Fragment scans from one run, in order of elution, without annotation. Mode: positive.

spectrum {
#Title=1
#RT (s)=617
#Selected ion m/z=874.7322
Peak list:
550.4902 <503>,
551.4935 <467>,
573.4882 <232>,
574.4899 <659>,
575.4944 <759>,
577.5126 <243>,
603.5309 <506>,
604.5364 <911>,
605.5392 <999>,
857.7510 <310>
}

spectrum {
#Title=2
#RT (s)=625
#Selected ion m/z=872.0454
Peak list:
537.4914 <69>,
547.4720 <79>,
549.4906 <507>,
573.4911 <660>,
575.5060 <237>,
577.5133 <93>,
599.5103 <135>,
601.5201 <259>,
603.5372 <999>,
855.7538 <154>
}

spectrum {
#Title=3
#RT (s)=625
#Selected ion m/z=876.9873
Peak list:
575.5038 <486>,
576.5067 <951>,
577.5095 <999>,
578.5216 <448>,
579.5253 <449>,
602.5236 <287>,
603.5301 <519>,
604.5378 <727>,
605.5411 <810>,
859.7682 <291>
}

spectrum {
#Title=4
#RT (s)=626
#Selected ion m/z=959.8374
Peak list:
88.1121 <45>,
102.1284 <999>,
103.0881 <42>,
103.1316 <128>,
603.5379 <46>,
677.5582 <25>
}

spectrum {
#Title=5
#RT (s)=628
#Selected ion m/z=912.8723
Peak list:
339.2902 <169>,
577.5200 <164>,
589.5198 <999>,
591.5352 <189>,
603.5356 <879>,
613.5193 <680>,
615.5336 <92>,
627.5362 <283>,
639.5371 <100>,
895.7783 <386>
}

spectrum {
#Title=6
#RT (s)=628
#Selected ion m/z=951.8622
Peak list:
339.2899 <193>,
603.5346 <529>,
604.5397 <884>,
605.5487 <133>,
606.5550 <236>,
627.5361 <558>,
628.5386 <999>,
651.5356 <301>,
652.5403 <647>,
934.7942 <671>
}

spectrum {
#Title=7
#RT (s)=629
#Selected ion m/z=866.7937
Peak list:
565.5119 <108>,
566.5117 <146>,
567.5175 <93>,
578.5191 <43>,
579.5249 <66>,
580.5324 <58>,
591.5278 <49>,
592.5343 <53>,
593.5363 <64>,
866.8001 <999>
}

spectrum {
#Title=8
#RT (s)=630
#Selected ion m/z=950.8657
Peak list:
271.2423 <70>,
289.2531 <67>,
339.2894 <173>,
603.5355 <323>,
605.5508 <673>,
627.5357 <999>,
629.5529 <80>,
649.5189 <169>,
651.5355 <417>,
933.7944 <364>
}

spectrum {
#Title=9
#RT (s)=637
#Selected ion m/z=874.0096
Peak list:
550.4858 <173>,
574.5008 <136>,
575.5057 <640>,
576.5084 <94>,
577.5193 <198>,
591.5325 <878>,
603.5336 <999>,
604.5370 <276>,
855.7720 <135>,
856.7473 <172>
}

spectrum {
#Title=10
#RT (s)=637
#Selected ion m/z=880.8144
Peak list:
577.5138 <23>,
578.5232 <93>,
579.5252 <196>,
580.5283 <233>,
581.5288 <149>,
604.5377 <24>,
605.5408 <73>,
606.5453 <110>,
607.5507 <88>,
880.8158 <999>
}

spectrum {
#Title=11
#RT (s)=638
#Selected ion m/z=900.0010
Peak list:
575.5104 <180>,
576.5023 <231>,
577.5178 <999>,
601.5204 <804>,
603.5369 <514>,
627.5282 <226>,
628.5330 <109>,
629.5504 <131>,
865.7650 <121>,
883.7601 <131>
}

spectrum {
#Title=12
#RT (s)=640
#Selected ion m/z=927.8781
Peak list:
339.2910 <120>,
577.5131 <136>,
578.5204 <119>,
603.5348 <995>,
604.5390 <999>,
627.5341 <273>,
628.5389 <523>,
629.5502 <842>,
910.7965 <305>,
911.8048 <170>
}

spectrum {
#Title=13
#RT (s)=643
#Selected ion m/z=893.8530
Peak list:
579.5230 <155>,
591.5302 <271>,
592.5353 <630>,
593.5409 <999>,
594.5443 <786>,
604.5375 <248>,
605.5396 <479>,
606.5446 <440>,
619.5537 <148>,
620.5527 <150>
}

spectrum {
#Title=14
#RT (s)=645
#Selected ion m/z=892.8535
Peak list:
590.5251 <114>,
591.5309 <439>,
592.5388 <800>,
593.5418 <999>,
603.5381 <119>,
604.5384 <339>,
605.5414 <530>,
606.5548 <138>,
607.5563 <159>,
619.5573 <146>
}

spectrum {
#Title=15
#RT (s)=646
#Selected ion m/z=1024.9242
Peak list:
88.1125 <131>,
629.5499 <9>,
947.6453 <6>,
964.7385 <7>,
1024.9288 <999>
}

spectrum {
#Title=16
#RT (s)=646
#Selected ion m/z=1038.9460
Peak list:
88.1149 <34>,
102.1282 <140>,
603.5336 <22>,
631.5668 <28>,
884.7733 <13>,
904.8198 <45>,
904.8562 <31>,
937.8083 <14>,
1003.7858 <30>,
1038.9388 <999>
}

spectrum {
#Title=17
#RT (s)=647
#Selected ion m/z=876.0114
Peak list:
339.2917 <40>,
575.5056 <450>,
576.5068 <999>,
577.5171 <515>,
578.5322 <87>,
579.5391 <75>,
602.5296 <124>,
603.5317 <427>,
604.5365 <528>,
858.7750 <48>
}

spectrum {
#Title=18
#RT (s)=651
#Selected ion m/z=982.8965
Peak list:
601.5191 <120>,
603.5328 <478>,
629.5484 <131>,
631.5620 <92>,
657.5760 <177>,
658.5837 <100>,
659.5851 <157>,
683.5960 <999>,
685.6142 <128>,
965.8523 <512>
}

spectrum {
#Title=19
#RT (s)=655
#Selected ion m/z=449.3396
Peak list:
59.0639 <999>,
88.1111 <17>,
102.1297 <47>,
149.0188 <23>
}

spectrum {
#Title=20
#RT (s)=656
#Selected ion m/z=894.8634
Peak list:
578.5150 <286>,
579.5230 <319>,
592.5379 <797>,
593.5421 <999>,
594.5515 <683>,
595.5571 <856>,
606.5508 <618>,
607.5579 <699>,
620.5665 <340>,
621.5703 <415>
}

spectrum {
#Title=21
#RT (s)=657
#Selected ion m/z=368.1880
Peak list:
88.1142 <999>,
89.1176 <588>,
90.1196 <113>,
102.0982 <55>,
171.1174 <36>,
177.1593 <36>,
199.9715 <58>,
257.2260 <44>,
323.3157 <73>,
351.2969 <38>
}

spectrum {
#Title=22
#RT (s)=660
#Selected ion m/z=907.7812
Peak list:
577.5193 <219>,
578.5233 <363>,
579.5358 <161>,
580.5381 <273>,
605.5505 <694>,
606.5537 <999>,
607.5658 <435>,
608.5682 <707>,
633.5814 <288>,
634.5850 <551>
}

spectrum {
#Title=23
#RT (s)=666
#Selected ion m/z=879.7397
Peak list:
551.4998 <56>,
552.5077 <74>,
577.5146 <437>,
578.5224 <999>,
579.5316 <703>,
580.5368 <940>,
597.4971 <44>,
605.5494 <449>,
606.5519 <918>
}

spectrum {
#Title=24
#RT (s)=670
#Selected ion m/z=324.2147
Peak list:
149.0223 <588>,
205.0854 <280>,
247.1433 <46>,
264.0081 <75>,
279.1602 <534>,
282.1475 <65>,
282.1853 <91>,
307.2007 <50>,
307.2496 <52>,
324.2154 <999>
}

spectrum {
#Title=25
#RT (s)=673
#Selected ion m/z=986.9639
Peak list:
575.5024 <99>,
577.5181 <201>,
603.5328 <677>,
605.5469 <45>,
631.5648 <212>,
659.5965 <255>,
687.6260 <999>,
713.6434 <195>,
715.6589 <103>,
969.8840 <206>
}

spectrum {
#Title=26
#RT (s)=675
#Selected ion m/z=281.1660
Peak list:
121.0277 <41>,
122.0314 <34>,
123.0323 <30>,
149.0227 <564>,
150.0265 <822>,
151.0279 <999>,
205.0855 <37>,
206.0872 <71>,
207.0927 <180>,
281.1647 <258>
}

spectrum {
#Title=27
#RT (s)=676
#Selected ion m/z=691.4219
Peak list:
301.1395 <313>,
413.2651 <999>,
576.5073 <28>,
691.4141 <309>
}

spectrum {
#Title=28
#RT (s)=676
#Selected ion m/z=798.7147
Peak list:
147.1160 <18>,
203.1769 <16>,
215.1818 <17>,
233.2227 <16>,
243.2014 <15>,
257.2261 <22>,
369.3503 <999>,
391.2843 <125>,
781.6928 <47>,
798.7068 <638>
}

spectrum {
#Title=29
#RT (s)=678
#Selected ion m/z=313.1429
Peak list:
91.0555 <761>,
121.0250 <59>,
149.0232 <999>,
205.0887 <249>,
239.0670 <70>,
263.2311 <37>,
296.1802 <49>,
296.2036 <34>,
296.2378 <29>,
313.1442 <529>
}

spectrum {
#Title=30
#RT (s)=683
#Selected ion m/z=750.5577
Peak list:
88.1138 <59>,
147.1162 <20>,
161.1324 <20>,
243.2136 <22>,
369.3496 <550>,
370.3532 <999>,
371.3590 <456>,
733.6592 <22>,
733.6798 <49>,
750.5576 <754>
}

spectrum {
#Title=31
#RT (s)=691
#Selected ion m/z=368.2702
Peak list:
88.1129 <999>,
89.1169 <487>,
90.1178 <59>,
149.0282 <19>,
161.1308 <19>,
281.0906 <35>,
302.1366 <40>,
323.3003 <62>,
351.2181 <29>,
368.2695 <647>
}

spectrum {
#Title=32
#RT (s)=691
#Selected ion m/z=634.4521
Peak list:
133.0844 <17>,
177.1153 <21>,
221.1315 <6>,
221.1436 <6>,
291.2415 <39>,
335.2638 <16>,
491.2742 <29>,
617.4139 <167>,
617.4769 <11>,
634.4479 <999>
}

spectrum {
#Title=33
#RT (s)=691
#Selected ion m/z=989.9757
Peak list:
577.5189 <335>,
578.5223 <436>,
603.5349 <339>,
604.5381 <478>,
688.6323 <144>,
689.6434 <632>,
690.6463 <999>,
715.6603 <199>,
716.6630 <477>,
972.9015 <132>
}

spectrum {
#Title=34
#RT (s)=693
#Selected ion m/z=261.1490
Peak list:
71.9542 <227>,
98.9786 <999>,
99.9811 <298>,
140.9999 <141>,
159.0349 <225>,
200.9312 <169>,
200.9572 <169>,
201.0673 <169>,
242.9718 <279>,
244.1096 <419>
}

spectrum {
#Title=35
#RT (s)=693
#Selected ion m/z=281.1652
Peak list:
121.0297 <45>,
122.0307 <35>,
123.0341 <29>,
149.0225 <614>,
150.0260 <847>,
151.0279 <999>,
205.0861 <45>,
206.0878 <96>,
207.0910 <202>,
281.1637 <240>
}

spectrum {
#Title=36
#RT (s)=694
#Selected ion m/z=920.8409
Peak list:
367.3378 <37>,
369.3531 <22>,
595.5477 <21>,
619.5640 <17>,
621.5594 <999>,
623.5747 <88>,
647.5906 <12>,
648.6531 <12>,
649.5916 <448>,
920.8427 <999>
}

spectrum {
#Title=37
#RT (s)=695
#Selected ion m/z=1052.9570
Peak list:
641.5450 <49>,
715.6564 <36>,
715.6865 <27>,
729.6696 <111>,
753.6689 <49>,
967.8615 <116>,
994.8817 <258>,
1035.8909 <23>,
1035.9226 <70>,
1052.9524 <999>
}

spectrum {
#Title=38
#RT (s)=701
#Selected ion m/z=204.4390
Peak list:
102.9669 <73>,
103.9559 <104>,
123.0805 <172>,
127.9551 <614>,
151.0742 <84>,
169.0831 <216>,
169.9664 <999>,
186.9938 <709>,
187.0959 <171>,
187.1217 <75>
}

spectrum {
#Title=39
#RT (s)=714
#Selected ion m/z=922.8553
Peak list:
201.1620 <10>,
367.3355 <25>,
369.3551 <10>,
473.4352 <10>,
577.5150 <8>,
621.5602 <42>,
623.5776 <719>,
649.5891 <454>,
651.6147 <12>,
922.8609 <999>
}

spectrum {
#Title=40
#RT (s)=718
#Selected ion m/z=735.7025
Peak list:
184.0726 <12>,
287.2706 <14>,
301.2948 <20>,
349.3401 <16>,
367.3428 <16>,
367.3588 <21>,
369.3520 <284>,
447.4283 <43>,
459.4172 <11>,
735.7007 <999>
}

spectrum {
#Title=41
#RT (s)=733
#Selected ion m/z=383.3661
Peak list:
81.0713 <18>,
147.1170 <16>,
175.1475 <21>,
189.1635 <15>,
271.2467 <16>,
287.2716 <26>,
301.1411 <999>,
301.2873 <82>,
313.2902 <41>,
383.3670 <418>
}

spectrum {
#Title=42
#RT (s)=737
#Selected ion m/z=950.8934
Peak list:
367.3341 <18>,
369.3542 <9>,
603.5359 <10>,
621.5601 <9>,
623.5775 <107>,
627.5307 <8>,
649.5909 <394>,
651.6066 <431>,
677.6241 <29>,
950.8888 <999>
}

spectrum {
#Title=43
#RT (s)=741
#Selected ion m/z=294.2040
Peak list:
161.0959 <821>,
175.1109 <61>,
203.1071 <392>,
221.1167 <599>,
235.1696 <136>,
259.1147 <78>,
277.1243 <66>,
277.1781 <427>,
277.2091 <79>,
294.2065 <999>
}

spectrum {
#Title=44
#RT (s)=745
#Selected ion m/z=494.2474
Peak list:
102.1274 <846>,
103.1314 <298>,
277.2165 <86>,
293.1942 <116>,
295.2249 <73>,
309.2356 <91>,
325.2215 <155>,
373.9590 <77>,
476.2275 <999>,
477.2504 <69>
}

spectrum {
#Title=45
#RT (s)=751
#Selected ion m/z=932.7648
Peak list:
549.4808 <132>,
577.5247 <183>,
603.5620 <89>,
604.5450 <296>,
605.5515 <602>,
631.5632 <489>,
632.5676 <504>,
633.5764 <999>,
659.6110 <242>,
915.8455 <194>
}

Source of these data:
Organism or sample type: Homo sapiens
Study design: Lipidomics of HuH-7_Lok liver cell lines with stable overexpression or shRNA knockdown of NAFLD-associated genes such as PNPLA3, GCKR, PPP1R3B and TM6SF2. All cells were loaded with oleate-BSA before collection. The design compares modified lines with vector or non-targeting controls.
Run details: medium: delipidated serum DMEM; strain: HuH-7_Lok; material: HuH-7_Lok liver cell line cells; treatment: BSA-oleate; dose: 200 µM oleate for 24 h; genotype: TM6SF2 knockdown (shRNA)
Dataset: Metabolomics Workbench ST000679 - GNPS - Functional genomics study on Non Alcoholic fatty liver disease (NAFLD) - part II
